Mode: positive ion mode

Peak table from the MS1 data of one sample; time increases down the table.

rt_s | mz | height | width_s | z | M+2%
55 | 265.021 | 5.7e1 | 7 | - | -
55 | 111.042 | 3.4e1 | 2 | - | -
56 | 503.206 | 5.7e1 | 3 | - | -
56 | 1066.304 | 6.3e1 | 3 | 1 | -
56 | 367.103 | 5.9e1 | 4 | - | -
56 | 432.174 | 4.3e1 | 3 | - | -
56 | 462.173 | 3.5e1 | 3 | - | -
56 | 307.105 | 2.8e1 | 4 | - | -
56 | 106.047 | 1.7e1 | 3 | - | -
57 | 706.184 | 5.8e1 | 3 | - | -
57 | 448.165 | 5.0e1 | 3 | - | -
57 | 360.147 | 4.2e1 | 3 | - | -
57 | 867.777 | 4.2e1 | 2 | - | -
57 | 189.036 | 3.3e1 | 4 | - | -
57 | 204.087 | 3.1e1 | 4 | - | -
57 | 143.034 | 1.2e1 | 4 | - | -
57 | 1408.417 | 4.8e1 | 3 | - | -
57 | 134.045 | 4.3e1 | 8 | - | -
57 | 542.140 | 3.9e1 | 3 | - | -
57 | 414.043 | 3.4e1 | 4 | 1 | -
57 | 112.050 | 3.3e1 | 3 | - | -
57 | 559.085 | 2.0e1 | 5 | - | -
58 | 837.135 | 5.4e1 | 6 | - | -
58 | 146.092 | 5.1e1 | 2 | - | -
58 | 836.120 | 5.1e1 | 3 | - | -
58 | 805.176 | 4.1e1 | 3 | - | -
58 | 337.090 | 3.4e1 | 4 | - | -
58 | 264.020 | 3.4e1 | 4 | - | -
58 | 275.990 | 6.3e1 | 6 | - | -
58 | 843.129 | 3.3e1 | 3 | - | -
58 | 133.059 | 2.3e1 | 7 | - | -
59 | 531.060 | 3.7e1 | 5 | - | -
59 | 157.012 | 5.5e1 | 13 | - | -
59 | 859.113 | 4.5e1 | 4 | - | -
59 | 463.065 | 2.1e1 | 4 | - | -
59 | 194.965 | 7.7e0 | 4 | - | -
60 | 537.071 | 2.6e1 | 4 | - | -
60 | 321.962 | 2.4e1 | 5 | - | -
60 | 875.063 | 1.5e1 | 3 | - | -
60 | 495.015 | 3.7e1 | 7 | - | -
60 | 553.044 | 2.0e1 | 4 | - | -
61 | 368.008 | 2.8e1 | 3 | - | -
61 | 324.014 | 2.1e1 | 6 | - | -
61 | 393.991 | 1.8e1 | 5 | - | -
61 | 531.973 | 7.1e0 | 6 | - | -
62 | 261.042 | 3.5e1 | 4 | - | -
63 | 285.930 | 1.1e1 | 5 | - | -
63 | 177.953 | 1.0e1 | 8 | - | -
63 | 111.022 | 8.1e0 | 3 | - | -
64 | 531.078 | 1.4e1 | 5 | - | -
64 | 241.925 | 1.2e1 | 5 | - | -
64 | 205.953 | 3.6e1 | 7 | - | -
64 | 115.040 | 1.5e1 | 12 | - | -
64 | 486.045 | 1.2e1 | 4 | - | -
65 | 261.057 | 2.7e1 | 6 | - | -
65 | 189.039 | 3.2e1 | 5 | - | -
65 | 543.146 | 2.1e1 | 4 | - | -
65 | 185.008 | 2.1e1 | 3 | - | -
65 | 127.041 | 1.8e1 | 4 | - | -
65 | 285.916 | 1.7e1 | 4 | - | -
65 | 143.034 | 1.3e1 | 10 | - | -
65 | 143.951 | 1.1e1 | 4 | - | -
65 | 139.044 | 8.4e0 | 8 | - | -
66 | 130.048 | 4.4e1 | 6 | - | -
66 | 321.962 | 3.7e1 | 4 | - | -
66 | 129.012 | 1.1e1 | 5 | - | -
66 | 116.071 | 1.1e1 | 4 | - | -
67 | 177.956 | 9.8e0 | 5 | - | -
67 | 145.044 | 8.1e0 | 4 | - | -
67 | 148.062 | 4.2e1 | 9 | - | -
67 | 158.962 | 8.9e0 | 4 | - | -
67 | 130.090 | 8.1e0 | 5 | - | -
68 | 134.048 | 1.6e1 | 3 | - | -
68 | 102.093 | 1.3e1 | 3 | - | -
68 | 130.968 | 1.3e1 | 3 | - | -
68 | 367.998 | 1.2e1 | 2 | - | -
69 | 396.034 | 2.4e1 | 3 | - | -
69 | 139.032 | 1.8e1 | 5 | - | -
70 | 305.140 | 8.1e0 | 5 | - | -
70 | 383.077 | 2.1e1 | 3 | - | -
71 | 130.051 | 3.4e1 | 5 | - | -
72 | 128.951 | 1.8e1 | 3 | - | -
72 | 396.034 | 2.6e1 | 8 | - | -
72 | 241.977 | 7.1e0 | 5 | - | -
74 | 127.036 | 1.7e1 | 9 | - | -
74 | 543.137 | 1.5e1 | 3 | - | -
74 | 322.075 | 1.2e1 | 6 | - | -
74 | 102.053 | 8.1e0 | 6 | - | -
74 | 281.044 | 7.7e0 | 5 | - | -
75 | 141.960 | 4.7e1 | 20 | - | -
75 | 145.049 | 1.1e1 | 3 | - | -
75 | 152.055 | 3.6e1 | 4 | - | -
76 | 263.014 | 5.2e1 | 5 | - | -
76 | 104.108 | 4.8e1 | 5 | - | -
76 | 217.952 | 1.1e1 | 3 | - | -
76 | 202.955 | 7.1e0 | 5 | - | -
76 | 139.030 | 1.0e1 | 4 | - | -
77 | 157.010 | 2.4e1 | 5 | - | -
78 | 101.026 | 1.2e1 | 5 | - | -
78 | 136.060 | 4.8e1 | 2 | - | -
78 | 219.102 | 3.7e1 | 2 | - | -
78 | 129.013 | 1.5e1 | 3 | - | -
78 | 169.989 | 1.1e1 | 5 | - | -
78 | 171.024 | 1.0e1 | 5 | - | -
79 | 175.105 | 8.1e0 | 4 | - | -
80 | 124.041 | 1.8e1 | 5 | - | -
80 | 143.960 | 1.4e1 | 5 | - | -
81 | 128.950 | 2.2e1 | 9 | - | -
81 | 263.019 | 2.1e1 | 4 | - | -
81 | 117.936 | 1.6e1 | 4 | - | -
81 | 185.006 | 5.8e1 | 6 | - | -
82 | 329.938 | 1.0e1 | 2 | - | -
82 | 141.958 | 4.7e1 | 6 | - | -
82 | 307.031 | 1.5e1 | 4 | - | -
83 | 134.042 | 9.1e0 | 2 | - | -
84 | 127.037 | 1.2e1 | 4 | - | -
85 | 130.967 | 2.2e1 | 15 | - | -
85 | 102.054 | 1.1e1 | 5 | - | -
85 | 303.972 | 1.3e1 | 6 | - | -
86 | 104.054 | 2.8e1 | 5 | - | -
86 | 404.984 | 7.1e0 | 5 | - | -
86 | 158.959 | 3.3e1 | 12 | - | -
86 | 113.965 | 2.1e1 | 3 | - | -
87 | 187.026 | 8.1e0 | 3 | - | -
87 | 463.975 | 2.0e1 | 6 | - | -
87 | 114.969 | 1.1e1 | 9 | - | -
87 | 212.950 | 9.2e0 | 5 | - | -
88 | 134.050 | 9.2e0 | 3 | - | -
88 | 125.022 | 6.3e1 | 4 | - | -
88 | 147.075 | 1.2e1 | 5 | - | -
89 | 147.028 | 5.3e1 | 2 | - | -
89 | 230.991 | 4.8e1 | 4 | - | -
89 | 175.023 | 4.8e1 | 3 | - | -
89 | 391.987 | 3.6e1 | 3 | - | -
89 | 140.008 | 2.7e1 | 2 | - | -
89 | 442.971 | 2.0e1 | 4 | - | -
89 | 589.067 | 1.2e1 | 3 | - | -
90 | 348.063 | 3.7e1 | 4 | - | -
90 | 248.039 | 2.7e1 | 3 | - | -
90 | 148.055 | 2.0e1 | 4 | - | -
90 | 682.918 | 1.4e1 | 3 | - | -
90 | 366.995 | 8.1e0 | 3 | - | -
90 | 229.151 | 5.4e1 | 3 | - | -
90 | 187.108 | 1.8e1 | 6 | - | -
90 | 514.110 | 1.3e1 | 5 | - | -
91 | 102.092 | 2.0e1 | 6 | - | -
91 | 189.037 | 1.4e1 | 5 | - | -
91 | 246.136 | 1.1e1 | 3 | - | -
91 | 451.976 | 1.0e1 | 4 | - | -
92 | 142.080 | 7.1e0 | 2 | - | -
93 | 158.962 | 2.9e1 | 3 | 1 | -
93 | 201.953 | 1.7e1 | 3 | - | -
93 | 143.954 | 1.4e1 | 3 | - | -
94 | 335.946 | 8.2e0 | 7 | - | -
94 | 152.070 | 8.1e0 | 5 | - | -
94 | 130.050 | 5.7e1 | 3 | - | -
94 | 113.964 | 3.5e1 | 21 | - | -
95 | 170.081 | 2.3e1 | 7 | - | -
95 | 189.039 | 8.0e0 | 5 | - | -
95 | 141.958 | 6.3e1 | 23 | - | -
96 | 130.968 | 3.0e1 | 5 | - | -
96 | 111.028 | 7.5e0 | 5 | - | -
96 | 130.966 | 2.8e1 | 11 | - | -
96 | 643.161 | 2.1e1 | 3 | - | -
97 | 323.082 | 1.9e1 | 10 | - | -
98 | 256.965 | 1.2e1 | 3 | - | -
99 | 322.585 | 3.4e1 | 15 | - | -
99 | 121.067 | 2.5e1 | 7 | - | -
99 | 139.004 | 1.4e1 | 5 | - | -
99 | 182.077 | 2.2e1 | 4 | - | -
99 | 385.081 | 1.8e1 | 4 | - | -
99 | 524.199 | 9.1e0 | 4 | - | -
100 | 182.081 | 1.9e1 | 7 | - | -
101 | 643.171 | 3.9e1 | 4 | - | -
101 | 107.950 | 7.1e0 | 3 | - | -
102 | 643.159 | 3.2e1 | 5 | - | -
102 | 128.952 | 3.0e1 | 14 | - | -
103 | 147.043 | 1.3e1 | 3 | - | -
103 | 330.065 | 1.7e1 | 6 | - | -
103 | 117.939 | 1.5e1 | 9 | - | -
103 | 127.036 | 9.1e0 | 7 | - | -
104 | 644.160 | 1.0e1 | 4 | - | -
104 | 114.965 | 7.3e0 | 3 | - | -
105 | 514.119 | 2.3e1 | 10 | - | -
105 | 104.107 | 8.9e0 | 6 | - | -
105 | 297.079 | 7.1e0 | 5 | - | -
106 | 130.047 | 3.4e1 | 6 | - | -
106 | 145.934 | 1.8e1 | 6 | - | -
106 | 186.952 | 1.3e1 | 5 | - | -
106 | 538.127 | 1.2e1 | 3 | - | -
106 | 360.999 | 8.1e0 | 2 | - | -
107 | 128.950 | 3.2e1 | 4 | - | -
107 | 139.957 | 7.1e0 | 3 | - | -
107 | 158.964 | 5.3e1 | 14 | - | -
107 | 102.093 | 2.0e1 | 6 | - | -
107 | 348.066 | 1.4e1 | 4 | - | -
107 | 163.946 | 8.1e0 | 4 | - | -
108 | 130.967 | 2.5e1 | 5 | - | -
108 | 143.963 | 1.6e1 | 6 | - | -
110 | 128.955 | 3.0e1 | 5 | - | -
110 | 114.969 | 1.2e1 | 4 | - | -
111 | 205.033 | 2.4e1 | 4 | - | -
111 | 157.037 | 8.9e0 | 5 | - | -
112 | 229.152 | 5.6e1 | 6 | - | -
112 | 298.564 | 4.0e1 | 3 | - | -
112 | 308.576 | 1.7e1 | 3 | - | -
113 | 538.121 | 5.0e1 | 3 | - | -
113 | 666.071 | 4.3e1 | 4 | - | -
113 | 275.560 | 3.5e1 | 3 | - | -
113 | 119.053 | 2.6e1 | 5 | - | -
113 | 308.582 | 2.4e1 | 3 | - | -
113 | 171.993 | 8.3e0 | 5 | - | -
113 | 357.069 | 7.9e0 | 5 | - | -
113 | 153.071 | 7.1e0 | 4 | - | -
113 | 189.959 | 4.8e1 | 4 | - | -
113 | 269.159 | 4.5e1 | 3 | - | -
113 | 213.980 | 3.4e1 | 4 | - | -
113 | 219.135 | 2.5e1 | 3 | - | -
113 | 275.015 | 1.0e1 | 4 | - | -
114 | 152.060 | 2.9e1 | 4 | - | -
114 | 221.087 | 1.9e1 | 3 | - | -
114 | 319.982 | 8.1e0 | 4 | - | -
114 | 130.964 | 2.2e1 | 4 | - | -
114 | 322.085 | 1.5e1 | 5 | - | -
114 | 145.956 | 1.0e1 | 5 | - | -
114 | 175.087 | 9.1e0 | 4 | - | -
115 | 111.025 | 1.1e1 | 5 | - | -
116 | 169.011 | 2.8e1 | 3 | - | -
117 | 113.965 | 3.4e1 | 5 | - | -
117 | 462.257 | 1.6e1 | 3 | - | -
117 | 139.016 | 1.0e1 | 3 | - | -
118 | 349.076 | 2.8e1 | 2 | - | -
118 | 308.078 | 9.6e0 | 4 | - | -
118 | 154.998 | 8.1e0 | 3 | - | -
119 | 128.953 | 3.6e1 | 5 | - | -
119 | 219.135 | 3.5e1 | 2 | - | -
119 | 158.005 | 1.0e1 | 6 | - | -
121 | 229.147 | 3.2e1 | 4 | - | -
121 | 111.979 | 8.1e0 | 4 | - | -
121 | 102.093 | 1.5e1 | 4 | - | -
122 | 116.070 | 2.4e1 | 3 | - | -
122 | 258.148 | 2.2e1 | 5 | - | -
122 | 284.097 | 4.9e1 | 3 | - | -
122 | 193.130 | 1.2e1 | 4 | - | -
122 | 115.966 | 7.1e0 | 4 | - | -
123 | 145.926 | 1.0e1 | 4 | - | -
123 | 391.294 | 9.1e0 | 4 | - | -
123 | 322.083 | 8.5e0 | 4 | - | -
124 | 155.004 | 9.1e0 | 5 | - | -
125 | 241.155 | 1.9e1 | 5 | - | -
126 | 128.954 | 3.2e1 | 4 | - | -
127 | 184.059 | 1.9e1 | 3 | - | -
127 | 102.093 | 1.5e1 | 4 | - | -
127 | 153.016 | 1.2e1 | 4 | - | -
127 | 112.958 | 1.2e1 | 4 | - | -
128 | 100.508 | 7.1e0 | 6 | - | -
129 | 251.097 | 1.0e1 | 5 | - | -
129 | 186.955 | 2.6e1 | 9 | - | -
129 | 111.018 | 1.5e1 | 3 | - | -
129 | 115.960 | 9.6e0 | 6 | - | -
129 | 152.055 | 7.1e0 | 4 | - | -
130 | 155.002 | 9.1e0 | 5 | - | -
131 | 112.962 | 1.1e1 | 5 | - | -
131 | 128.950 | 3.4e1 | 6 | - | -
132 | 481.105 | 1.8e1 | 4 | - | -
132 | 111.983 | 9.1e0 | 5 | - | -
132 | 145.042 | 9.1e0 | 4 | - | -
132 | 568.130 | 3.1e1 | 4 | - | -
133 | 193.923 | 1.1e1 | 3 | - | -
135 | 132.100 | 7.4e0 | 5 | - | -
136 | 128.954 | 3.9e1 | 11 | 1 | -
137 | 130.969 | 3.9e1 | 4 | - | -
137 | 298.117 | 7.1e0 | 6 | - | -
137 | 102.095 | 1.7e1 | 12 | - | -
137 | 149.949 | 9.1e0 | 3 | - | -
138 | 114.972 | 1.4e1 | 8 | - | -
138 | 189.123 | 1.3e1 | 5 | - | -
139 | 143.958 | 8.1e0 | 6 | - | -
140 | 128.950 | 3.5e1 | 5 | - | -
140 | 102.090 | 2.1e1 | 7 | - | -
140 | 112.961 | 9.3e0 | 5 | - | -
141 | 158.004 | 1.6e1 | 17 | - | -
142 | 140.046 | 8.2e0 | 4 | - | -
143 | 110.021 | 8.1e0 | 5 | - | -
143 | 100.509 | 7.1e0 | 7 | - | -
144 | 217.155 | 2.8e1 | 3 | - | -
145 | 115.964 | 7.1e0 | 2 | - | -
146 | 321.097 | 7.1e0 | 5 | - | -
146 | 139.979 | 1.1e1 | 5 | - | -
147 | 111.980 | 1.2e1 | 6 | - | -
147 | 102.016 | 1.0e1 | 6 | - | -
147 | 115.967 | 7.1e0 | 3 | - | -
147 | 203.045 | 7.1e0 | 3 | - | -
147 | 145.934 | 1.1e1 | 7 | - | -
148 | 141.960 | 6.1e1 | 16 | - | -
148 | 130.966 | 3.9e1 | 18 | - | -
148 | 154.997 | 1.5e1 | 6 | - | -
149 | 186.954 | 2.2e1 | 5 | - | -
150 | 434.150 | 1.4e1 | 2 | - | -
151 | 155.002 | 1.6e1 | 3 | - | -
152 | 149.060 | 3.5e1 | 3 | - | -
153 | 103.056 | 3.9e1 | 3 | - | -
153 | 338.098 | 1.6e1 | 4 | - | -
153 | 452.177 | 1.1e1 | 4 | - | -
154 | 745.358 | 1.7e1 | 4 | - | -
154 | 107.049 | 1.4e1 | 3 | - | -
155 | 186.952 | 1.9e1 | 5 | - | -
155 | 186.960 | 2.2e1 | 6 | - | -
156 | 111.980 | 1.5e1 | 4 | - | -
156 | 156.965 | 8.1e0 | 6 | - | -
157 | 102.013 | 9.1e0 | 5 | - | -
157 | 143.958 | 8.1e0 | 4 | - | -
157 | 228.124 | 7.1e0 | 4 | - | -
158 | 308.092 | 2.8e1 | 2 | - | -
158 | 114.970 | 1.1e1 | 9 | - | -
158 | 139.021 | 9.5e0 | 3 | - | -
159 | 115.969 | 1.0e1 | 3 | - | -
159 | 128.952 | 4.5e1 | 31 | - | -
159 | 130.969 | 3.9e1 | 8 | - | -
159 | 203.140 | 3.7e1 | 3 | - | -
160 | 217.106 | 1.3e1 | 3 | - | -
160 | 165.055 | 8.1e0 | 3 | - | -
161 | 186.955 | 2.8e1 | 9 | - | -
161 | 120.081 | 1.1e1 | 3 | - | -
162 | 111.018 | 2.0e1 | 26 | - | -
163 | 141.959 | 4.8e1 | 12 | - | -
164 | 173.127 | 2.3e1 | 2 | - | -
164 | 111.969 | 8.1e0 | 6 | - | -
165 | 158.004 | 2.0e1 | 4 | - | -
165 | 158.086 | 9.1e0 | 6 | - | -
166 | 316.184 | 8.1e0 | 3 | - | -
166 | 404.145 | 6.3e1 | 4 | - | -
166 | 308.089 | 4.2e1 | 3 | 1 | -
167 | 260.158 | 2.6e1 | 3 | - | -
168 | 117.932 | 9.1e0 | 9 | - | -
169 | 130.967 | 4.0e1 | 7 | - | -
169 | 112.014 | 8.3e0 | 7 | - | -
170 | 111.024 | 1.5e1 | 5 | - | -
170 | 100.507 | 8.1e0 | 4 | - | -
171 | 233.152 | 5.2e1 | 2 | - | -
171 | 132.102 | 1.6e1 | 2 | - | -
172 | 186.953 | 2.1e1 | 4 | - | -
173 | 111.018 | 2.6e1 | 7 | - | -
174 | 231.168 | 3.6e1 | 3 | - | -
174 | 115.965 | 1.0e1 | 7 | - | -
174 | 117.935 | 1.0e1 | 4 | - | -
174 | 112.020 | 7.1e0 | 4 | - | -
176 | 243.135 | 3.4e1 | 4 | - | -
176 | 130.010 | 1.0e1 | 12 | - | -
177 | 112.015 | 7.1e0 | 6 | - | -
178 | 112.958 | 1.1e1 | 3 | - | -
180 | 130.967 | 4.2e1 | 11 | - | -
180 | 186.958 | 2.6e1 | 9 | - | -
181 | 102.090 | 1.8e1 | 24 | - | -
183 | 158.008 | 2.0e1 | 4 | - | -
184 | 100.509 | 1.1e1 | 5 | - | -
184 | 195.919 | 7.8e0 | 5 | - | -
184 | 182.975 | 8.6e0 | 4 | - | -
186 | 235.142 | 6.3e1 | 2 | - | -
186 | 253.117 | 1.8e1 | 4 | - | -
187 | 145.930 | 2.1e1 | 3 | - | -
189 | 114.970 | 1.3e1 | 22 | - | -
189 | 102.018 | 9.1e0 | 5 | - | -
190 | 886.218 | 1.1e1 | 3 | - | -
191 | 143.961 | 1.0e1 | 5 | - | -
192 | 159.090 | 2.2e1 | 3 | - | -
192 | 130.062 | 1.1e1 | 5 | - | -
193 | 209.097 | 2.3e1 | 5 | - | -
193 | 190.080 | 1.4e1 | 2 | - | -
193 | 207.061 | 1.7e1 | 3 | - | -
194 | 165.050 | 1.2e1 | 4 | - | -
194 | 307.168 | 5.9e1 | 3 | - | -
195 | 166.088 | 8.1e0 | 3 | - | -
195 | 186.954 | 2.2e1 | 4 | - | -
195 | 111.016 | 1.9e1 | 3 | - | -
196 | 111.981 | 1.1e1 | 6 | - | -
198 | 141.959 | 5.6e1 | 44 | - | -
198 | 420.141 | 2.2e1 | 3 | - | -
198 | 114.973 | 9.8e0 | 10 | - | -
200 | 171.066 | 1.1e1 | 3 | - | -
200 | 186.958 | 2.6e1 | 7 | - | -
200 | 111.021 | 2.5e1 | 7 | - | -
201 | 261.140 | 2.9e1 | 3 | - | -
201 | 112.014 | 9.0e0 | 9 | - | -
201 | 112.962 | 1.0e1 | 5 | - | -
202 | 581.155 | 2.4e1 | 5 | - | -
203 | 599.162 | 4.5e1 | 5 | - | -
203 | 551.908 | 1.3e1 | 3 | - | -
205 | 147.045 | 1.0e1 | 4 | - | -
206 | 111.979 | 1.3e1 | 6 | - | -
206 | 102.092 | 1.7e1 | 19 | - | -
208 | 787.214 | 2.4e1 | 3 | - | -
209 | 159.962 | 1.0e1 | 3 | - | -
210 | 117.936 | 9.2e0 | 8 | - | -
210 | 473.267 | 9.1e0 | 3 | - | -
211 | 611.159 | 5.1e1 | 3 | - | -
211 | 130.967 | 4.9e1 | 28 | - | -
211 | 112.018 | 7.1e0 | 4 | - | -
211 | 110.019 | 1.1e1 | 10 | - | -
212 | 156.974 | 1.0e1 | 4 | - | -
